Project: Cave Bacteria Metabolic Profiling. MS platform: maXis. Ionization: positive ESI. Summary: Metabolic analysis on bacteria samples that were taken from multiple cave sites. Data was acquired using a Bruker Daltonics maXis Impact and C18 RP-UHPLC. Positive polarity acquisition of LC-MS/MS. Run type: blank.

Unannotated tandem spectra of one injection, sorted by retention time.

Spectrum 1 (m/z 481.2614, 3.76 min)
481.261 999
215.897 95
349.958 92
397.126 92
258.826 91
305.881 90
344.008 90
140.001 88
286.891 88
160.921 87
303.193 87
312.867 87
398.388 87
415.891 87
448.781 87
230.986 84
379.893 84
396.099 84
156.880 83
297.111 83
349.891 83
296.820 81

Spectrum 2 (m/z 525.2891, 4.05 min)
525.284 999
313.201 288
459.136 165
144.989 164
350.800 164
392.070 154
441.126 154
447.077 154
378.021 152
202.889 148
327.162 146
344.034 146
371.997 142
431.781 140
322.846 138
237.905 136
145.991 134
188.005 132
216.064 132
359.215 130
387.843 129
394.056 129

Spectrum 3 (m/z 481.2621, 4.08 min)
481.264 999
283.939 159
331.211 158
299.910 136
170.974 133
172.095 120
234.931 113
416.163 113
158.080 111
430.931 107
281.860 104
173.096 102
276.955 102
248.002 101
406.219 101
417.490 99
459.126 99
342.837 97
252.903 95
316.782 95
171.033 94
187.000 94

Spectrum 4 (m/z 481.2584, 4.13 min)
481.259 999
123.959 154
387.948 136
305.878 135
413.834 129
310.354 122
436.835 122
252.871 119
261.941 119
321.779 119
341.237 119
196.908 117
438.049 117
220.935 114
366.409 114
366.743 114
377.920 114
161.002 112
261.918 112
394.099 112
267.061 110
327.049 110

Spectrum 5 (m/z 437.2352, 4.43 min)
437.232 999
173.996 191
127.993 173
141.960 171
224.939 156
344.932 150
254.942 133
272.020 126
267.110 121
168.949 118
328.006 116
121.035 115
201.030 115
212.047 113
219.033 110
111.991 106
247.100 106
252.122 106
298.868 106
170.895 101
340.221 100
348.921 100

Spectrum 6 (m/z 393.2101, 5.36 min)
393.210 999
347.188 106
164.026 68
313.202 68
324.836 65
294.244 63
236.943 62
195.967 61
166.930 60
341.863 60
206.964 60
295.201 60
333.280 59
151.035 58
166.035 58
232.794 56
236.054 56
307.156 56
355.364 55
191.032 54
227.019 53
140.042 52

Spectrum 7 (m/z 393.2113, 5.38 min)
393.207 999
311.168 136
188.062 77
281.114 73
133.092 71
277.144 69
96.079 68
183.037 68
261.819 68
329.394 66
330.197 64
234.076 62
274.164 62
140.042 61
290.854 61
227.005 60
271.161 60
306.174 60
98.957 59
112.980 58
300.166 57
343.268 56

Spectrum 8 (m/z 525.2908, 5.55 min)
525.291 999
171.031 114
234.124 105
319.843 101
268.119 100
358.990 92
355.147 91
389.218 91
313.208 89
441.810 89
481.259 89
523.280 89
328.915 88
347.854 88
523.455 88
371.005 85
164.930 83
334.988 83
338.227 83
409.073 83
423.020 83
195.067 81

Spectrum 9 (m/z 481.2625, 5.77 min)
481.263 999
172.090 158
331.222 144
259.127 131
248.942 130
254.102 128
294.104 126
80.900 115
253.184 114
267.052 109
304.309 109
170.956 107
177.086 106
245.056 106
201.078 103
322.172 101
166.976 100
177.107 100
385.021 98
237.108 96
330.922 95
156.097 93

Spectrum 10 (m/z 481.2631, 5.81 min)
481.263 999
293.277 260
254.880 186
396.857 184
323.230 169
258.875 166
177.021 164
172.098 154
218.888 154
289.152 154
331.216 149
265.069 147
355.212 147
453.135 142
161.003 140
205.047 137
266.988 137
385.027 137
340.901 135
245.072 132
301.132 132
318.881 132

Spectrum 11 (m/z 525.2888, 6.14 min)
525.292 999
238.164 149
301.163 117
301.135 111
417.220 103
201.155 102
186.116 100
191.030 100
308.087 98
254.105 97
473.427 97
305.032 94
191.068 92
459.339 92
357.362 91
359.009 91
454.054 91
161.988 89
356.799 89
363.138 89
172.099 86
196.127 86

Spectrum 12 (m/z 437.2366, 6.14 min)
437.239 999
172.096 270
292.104 133
211.060 118
275.045 113
188.082 105
313.199 101
164.931 99
136.938 97
231.094 97
232.944 97
410.302 94
213.240 93
218.077 91
417.273 91
292.944 90
321.810 90
267.131 88
322.098 88
379.086 85
416.254 85
235.097 83

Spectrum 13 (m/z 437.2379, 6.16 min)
437.238 999
174.990 153
190.118 144
124.122 134
157.082 125
389.737 121
149.136 110
192.160 110
258.032 107
307.955 105
130.086 103
260.108 103
233.915 101
325.202 101
263.047 99
302.886 99
155.988 97
179.798 97
186.968 97
327.047 97
345.230 97
296.999 96

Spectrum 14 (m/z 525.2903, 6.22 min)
525.289 999
301.153 162
461.317 138
257.266 136
287.057 131
351.222 131
483.292 129
211.141 127
231.082 125
483.392 120
172.100 118
305.216 116
397.986 116
123.114 114
155.002 114
231.136 114
188.019 109
191.134 109
304.085 109
360.805 109
159.009 107
306.944 107

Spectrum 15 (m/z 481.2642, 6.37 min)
481.261 999
109.099 149
323.337 141
335.156 115
202.855 113
172.094 111
187.119 107
233.083 96
254.115 91
259.147 88
303.038 88
350.242 88
162.994 87
162.132 85
267.130 85
261.077 84
173.101 83
201.025 83
291.272 83
458.505 83
165.040 81
186.124 81

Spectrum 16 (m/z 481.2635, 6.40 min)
481.262 999
172.096 303
158.091 140
226.062 140
191.180 136
319.090 129
243.033 126
393.213 124
461.423 122
351.322 117
380.162 117
455.833 115
228.063 113
288.152 113
357.211 113
151.113 111
101.008 109
143.081 109
254.103 109
479.262 109
155.013 108
267.758 108

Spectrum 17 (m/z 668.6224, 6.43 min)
283.263 999
311.297 863
668.623 291
284.265 254
311.341 214
245.094 136
443.485 134
265.062 131
190.098 129
442.827 127
229.081 125
377.930 125
422.858 125
226.951 120
479.296 120
469.372 118
402.232 116
270.880 114
173.052 113
408.913 111
470.382 111
195.111 109

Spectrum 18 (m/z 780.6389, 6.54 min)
780.641 999
104.107 656
132.101 278
186.110 250
335.218 223
343.223 216
361.318 164
502.990 164
183.032 162
214.962 162
459.270 159
352.952 155
237.143 152
103.942 146
361.080 146
356.194 143
164.117 141
766.632 141
333.245 139
469.385 139
521.321 139
553.416 139

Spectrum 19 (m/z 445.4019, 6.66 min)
445.402 999
443.384 156
356.193 122
302.294 118
319.136 118
149.023 116
257.067 116
290.997 116
167.084 111
207.075 109
254.156 109
335.330 109
216.047 108
382.043 108
225.109 106
374.997 106
151.071 104
373.177 104
130.084 102
443.441 102
443.233 101
402.331 97

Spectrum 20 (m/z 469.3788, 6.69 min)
469.379 999
287.175 603
104.969 418
467.534 190
466.541 155
171.135 150
343.220 142
269.067 129
142.129 128
173.014 124
162.993 122
175.147 122
213.126 122
142.950 120
241.052 118
259.140 118
148.122 117
222.929 117
125.135 113
165.020 113
285.160 113
291.142 113

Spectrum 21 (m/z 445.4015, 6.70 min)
445.403 999
443.389 159
149.038 156
257.189 149
127.154 132
443.335 132
279.243 128
139.113 122
385.345 114
95.090 110
204.123 110
154.969 107
241.123 107
443.847 107
177.131 102
265.055 102
281.703 102
135.115 101
189.165 101
348.198 99
443.223 99
154.996 97

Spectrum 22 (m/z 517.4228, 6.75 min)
517.423 999
515.445 608
515.400 356
172.100 235
515.359 171
303.308 124
125.093 123
137.011 118
184.889 118
242.074 118
420.314 114
217.082 111
107.086 109
438.004 109
304.777 106
471.419 106
191.177 104
373.294 104
514.450 104
249.265 102
315.044 102
404.351 102

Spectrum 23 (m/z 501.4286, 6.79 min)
501.428 999
499.414 287
457.405 200
153.002 195
137.133 161
121.010 159
137.007 147
499.349 147
322.237 120
95.084 119
121.099 114
494.219 109
158.964 101
221.102 101
464.922 101
357.142 100
45.930 98
211.158 98
246.761 95
397.938 95
162.991 94
177.033 94

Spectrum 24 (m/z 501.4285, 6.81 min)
501.432 999
121.013 215
137.013 141
499.406 128
184.891 120
111.120 103
455.406 96
109.103 94
219.055 93
457.394 90
395.005 89
187.159 87
177.163 81
203.026 81
196.034 80
235.053 80
123.078 79
437.223 79
447.848 79
172.094 75
197.085 75
421.898 75

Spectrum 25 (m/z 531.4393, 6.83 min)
531.442 999
529.456 427
485.433 181
487.409 136
528.451 105
179.185 91
497.424 90
127.111 89
486.431 88
219.046 85
182.059 82
140.065 79
307.222 78
299.189 76
249.146 75
408.262 75
276.893 74
356.336 74
289.243 73
103.020 72
217.194 72
231.039 70

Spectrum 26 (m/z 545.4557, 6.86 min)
545.455 999
499.447 280
543.472 265
501.423 112
182.915 104
266.140 101
497.430 96
273.102 72
500.452 72
133.106 68
181.178 67
219.052 66
485.425 66
513.534 65
394.981 64
107.051 61
306.146 61
455.421 61
189.018 60
362.959 59
226.951 59
459.333 59

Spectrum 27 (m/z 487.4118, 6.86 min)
487.413 999
485.409 279
245.227 196
254.097 153
484.388 149
123.117 135
133.103 129
199.063 129
213.237 129
94.079 126
211.025 124
327.226 124
421.403 120
91.053 115
111.126 113
173.128 113
286.150 113
467.244 111
469.429 111
210.128 110
249.265 110
398.231 110

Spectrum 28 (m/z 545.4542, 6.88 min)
545.453 999
543.467 820
499.447 375
501.426 242
502.428 142
500.452 140
313.177 126
219.176 121
528.468 121
305.135 110
236.898 105
133.099 102
387.292 100
501.572 100
431.844 97
285.886 92
95.088 91
162.907 91
185.100 91
503.415 89
153.092 88
532.678 87

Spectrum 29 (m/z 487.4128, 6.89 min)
487.413 999
485.393 353
485.436 332
485.353 233
172.098 206
159.116 193
313.290 176
193.247 172
444.381 170
211.028 155
84.101 151
484.419 151
167.020 147
179.102 147
287.121 141
121.080 139
375.402 136
95.090 134
109.099 130
447.347 128
233.077 126
384.313 126

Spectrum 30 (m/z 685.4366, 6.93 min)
685.435 999
283.260 174
683.473 137
240.083 111
447.356 107
389.289 105
469.366 101
405.359 96
683.510 89
669.354 88
456.309 79
110.104 76
196.026 75
257.154 74
321.167 74
554.422 74
371.178 73
247.164 71
558.422 71
619.488 71
462.406 70
158.083 69

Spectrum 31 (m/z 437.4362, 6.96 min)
109.105 999
137.133 901
95.083 878
123.119 810
135.118 719
184.887 689
389.372 628
159.011 590
437.437 583
245.084 575
306.223 553
165.164 537
419.398 537
172.099 530
345.179 530
111.045 522
174.992 522
219.214 522
164.926 507
82.960 500
141.124 500
175.155 500

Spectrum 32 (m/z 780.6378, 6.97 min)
780.636 999
104.107 249
132.102 172
132.126 150
472.419 141
347.258 133
731.528 127
359.069 122
106.111 118
339.284 115
606.456 112
184.987 109
335.227 104
492.475 101
502.375 100
135.881 98
169.028 98
609.441 95
178.111 94
240.078 92
327.226 92
453.291 92

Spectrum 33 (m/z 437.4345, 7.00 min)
149.134 999
189.012 881
175.007 857
123.119 841
396.414 668
169.159 661
397.422 661
184.885 637
207.142 621
158.961 613
435.378 613
99.061 606
145.016 574
207.213 574
307.243 574
151.159 550
165.071 543
377.384 543
375.182 535
437.440 527
364.343 511
385.381 511

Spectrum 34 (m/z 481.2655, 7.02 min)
481.264 999
123.119 159
133.102 156
479.236 152
135.118 150
461.434 145
97.101 131
186.112 103
206.176 93
269.811 93
315.083 92
393.907 91
138.005 86
175.145 85
254.103 83
479.296 83
312.035 81
401.241 81
462.439 80
178.170 79
296.297 79
308.792 77

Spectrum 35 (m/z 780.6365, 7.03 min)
780.635 999
132.100 254
104.106 205
469.371 201
333.233 159
778.536 137
337.111 130
333.275 121
338.099 121
369.261 106
532.344 103
547.470 103
173.102 101
178.112 101
123.116 100
273.109 98
300.286 98
286.818 97
470.416 95
778.055 95
373.273 92
226.951 91

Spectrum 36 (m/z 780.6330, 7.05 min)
780.632 999
104.106 303
132.100 191
178.109 155
445.419 152
397.287 125
226.948 121
778.596 106
337.104 99
611.493 94
337.167 92
164.079 87
409.283 87
423.352 87
765.662 87
599.096 85
156.990 83
338.194 83
343.290 83
217.106 81
310.075 81
327.248 80

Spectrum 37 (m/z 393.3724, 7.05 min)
111.895 999
111.080 837
213.080 825
118.967 813
349.175 802
393.370 802
355.181 767
155.016 755
193.164 743
225.095 743
173.012 732
254.061 732
189.004 720
327.234 720
108.088 709
158.992 709
290.797 709
353.023 709
171.114 697
203.039 697
228.225 697
331.342 697

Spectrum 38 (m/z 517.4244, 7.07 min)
515.443 999
517.427 763
515.356 383
471.416 238
514.427 171
349.234 143
333.284 121
391.285 108
121.016 107
153.057 107
350.115 107
161.086 104
315.196 99
145.107 98
289.192 98
350.242 98
359.758 95
235.202 94
128.955 91
133.084 91
254.797 91
185.019 89

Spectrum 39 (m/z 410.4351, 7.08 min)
410.436 999
242.285 235
135.117 202
408.362 141
323.701 138
368.397 111
151.139 108
211.206 108
123.118 104
131.075 104
82.940 102
199.020 99
124.121 97
175.013 97
216.977 97
345.131 96
406.412 96
408.286 96
183.112 94
95.086 93
117.110 93
214.251 93

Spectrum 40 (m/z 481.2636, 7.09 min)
481.263 999
461.432 147
109.100 141
123.115 101
95.085 99
321.278 88
415.394 84
137.130 79
172.096 79
150.142 71
479.252 71
189.127 67
235.249 66
258.118 66
448.791 66
192.182 65
478.483 64
143.114 63
137.096 62
147.120 62
183.207 62
191.021 62

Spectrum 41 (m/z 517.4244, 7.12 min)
517.425 999
515.444 864
448.391 114
472.417 112
156.003 97
473.427 95
141.022 94
473.365 94
109.095 90
499.452 90
515.531 89
307.874 85
399.264 84
122.970 82
137.008 82
467.214 82
177.171 81
471.422 81
123.021 78
225.958 78
283.113 78
476.402 78

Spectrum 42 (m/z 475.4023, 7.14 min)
137.008 999
121.013 815
171.014 750
153.002 708
155.020 422
473.395 269
139.007 235
473.427 226
122.011 202
458.386 195
139.021 187
172.014 186
240.118 186
391.306 153
154.003 142
431.398 142
213.158 133
284.161 129
472.429 129
202.007 127
374.290 126
207.144 124

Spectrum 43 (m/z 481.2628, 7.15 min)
481.263 999
461.428 209
109.101 189
462.439 106
197.018 96
172.093 94
479.384 91
479.435 90
209.071 84
427.427 79
459.150 77
137.133 76
165.981 76
139.074 75
108.086 73
125.135 73
123.118 72
240.093 72
239.179 71
435.424 71
293.297 70
395.376 70

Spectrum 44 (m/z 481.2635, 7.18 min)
481.263 999
172.097 220
461.425 122
447.423 121
161.126 99
223.155 96
171.179 91
313.121 88
220.965 79
417.073 78
149.132 77
155.016 77
267.117 77
201.034 73
389.394 72
157.000 71
186.984 71
419.382 71
349.297 70
335.185 69
109.104 68
151.164 68

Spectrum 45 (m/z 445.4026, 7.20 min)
445.402 999
443.390 184
95.083 81
149.023 69
215.965 65
429.408 63
215.107 56
107.085 52
303.730 52
319.296 50
431.419 48
333.310 47
137.119 47
375.361 46
123.041 45
144.091 45
438.916 45
201.042 44
234.061 44
254.097 44
101.012 43
222.194 43

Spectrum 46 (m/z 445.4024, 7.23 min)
445.403 999
443.387 127
238.854 79
297.074 74
328.137 74
284.181 70
184.897 67
130.089 64
161.134 64
179.041 64
177.166 63
183.048 63
249.127 62
353.191 62
145.100 60
311.133 60
182.943 59
215.128 59
265.055 59
259.035 58
354.176 58
436.259 58

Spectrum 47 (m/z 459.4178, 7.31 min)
459.415 999
457.401 221
121.015 188
226.238 151
390.388 148
299.133 120
95.045 115
413.730 110
236.133 108
138.990 106
416.723 106
447.834 106
135.078 104
387.056 103
245.191 101
228.018 99
242.898 99
267.884 99
109.066 97
204.026 97
323.930 97
378.814 97

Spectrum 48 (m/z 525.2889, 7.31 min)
525.290 999
522.597 726
523.598 532
270.318 107
523.255 88
365.782 77
123.082 76
246.879 76
444.723 76
342.186 75
344.813 74
163.987 71
197.057 71
167.041 69
485.416 69
149.135 67
289.212 67
359.061 67
465.959 67
522.537 67
523.411 67
161.901 66

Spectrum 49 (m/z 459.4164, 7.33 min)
459.417 999
457.390 256
371.365 142
99.014 135
189.009 126
424.776 123
170.037 117
368.727 115
455.299 115
121.012 112
146.113 108
225.038 108
235.050 106
109.099 105
133.976 105
163.128 105
183.053 105
142.981 103
282.962 103
342.819 103
122.950 99
139.072 99

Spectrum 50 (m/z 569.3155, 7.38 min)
569.313 999
138.994 165
203.020 153
229.052 136
326.910 136
129.089 134
339.160 132
512.472 132
187.147 130
567.329 130
241.237 128
207.041 124
453.693 124
295.336 122
310.317 122
567.469 122
174.055 121
443.136 119
321.790 117
426.659 117
536.944 117
105.039 113

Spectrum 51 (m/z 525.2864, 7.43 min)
525.290 999
522.593 289
523.603 151
381.108 62
428.718 61
270.318 57
308.928 57
523.267 56
191.147 53
383.985 53
179.176 52
355.207 52
369.968 52
390.863 52
109.099 51
118.980 51
123.118 51
172.093 51
358.364 51
488.455 51
167.010 50
258.836 50

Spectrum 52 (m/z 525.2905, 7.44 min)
525.289 999
522.596 405
523.606 182
211.071 107
310.313 100
281.967 70
299.192 70
355.065 65
386.798 64
326.924 62
177.057 61
437.696 61
228.946 59
361.109 59
451.219 59
190.985 57
239.198 57
209.020 56
319.367 56
235.248 55
238.915 55
398.818 55

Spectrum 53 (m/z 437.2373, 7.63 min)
437.238 999
306.220 217
179.028 124
361.302 124
175.147 115
313.159 112
358.895 112
364.262 112
416.366 112
133.110 110
338.837 110
242.071 107
325.240 104
237.917 102
303.235 102
387.381 102
243.046 101
335.836 101
226.949 99
199.174 98
361.815 96
213.056 95

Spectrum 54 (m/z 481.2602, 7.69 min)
481.262 999
172.096 189
430.926 125
182.048 107
313.968 102
110.109 101
337.915 101
219.885 98
438.915 95
250.085 94
479.360 94
346.820 92
342.826 91
109.028 90
384.850 90
229.071 88
331.291 88
379.944 88
450.193 88
254.093 87
194.933 85
330.379 85

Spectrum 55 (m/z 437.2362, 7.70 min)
437.236 999
209.086 178
294.868 135
307.225 131
313.202 125
344.381 122
345.285 122
351.008 122
116.972 109
169.035 109
183.971 109
190.998 107
182.086 106
253.966 106
347.868 106
363.261 104
250.116 101
261.938 101
344.968 101
141.123 99
214.918 99
184.889 98

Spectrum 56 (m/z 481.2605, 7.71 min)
481.259 999
254.096 220
374.289 118
403.140 107
425.329 107
183.182 105
307.863 100
432.748 100
380.363 98
95.084 97
103.909 97
199.803 97
316.814 96
469.148 94
252.132 93
261.930 91
383.875 91
398.913 91
398.980 91
445.200 91
451.311 90
254.946 89

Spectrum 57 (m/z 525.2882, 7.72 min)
525.287 999
403.133 102
230.891 93
385.005 88
207.115 85
443.332 82
194.950 79
294.080 79
406.395 76
351.310 75
136.015 74
339.261 73
522.597 73
148.987 72
461.138 72
443.131 71
339.215 70
426.765 70
369.964 69
406.331 69
172.098 68
305.847 68

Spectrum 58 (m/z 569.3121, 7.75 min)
569.313 999
346.931 187
319.871 179
260.884 162
140.996 159
331.110 155
350.703 151
259.022 144
324.076 142
446.127 138
287.132 136
448.845 136
153.022 134
249.909 133
186.121 131
202.898 129
248.807 129
536.561 129
172.097 127
214.920 127
205.032 125
248.926 125

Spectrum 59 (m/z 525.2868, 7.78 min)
525.288 999
459.150 117
230.887 111
426.453 110
102.063 92
442.884 91
356.185 85
367.776 84
252.953 82
439.423 82
522.700 82
224.948 80
269.024 80
334.119 80
405.419 80
189.165 77
295.948 77
197.132 76
476.097 76
225.921 75
230.990 75
340.919 73

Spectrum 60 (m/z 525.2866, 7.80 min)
525.289 999
522.587 127
347.194 121
286.807 111
220.912 108
483.660 108
172.099 103
123.082 97
293.822 96
137.129 93
474.697 93
427.188 92
394.447 91
173.902 88
384.830 87
305.048 86
360.342 84
463.358 84
509.689 83
97.067 82
296.190 82
331.206 82
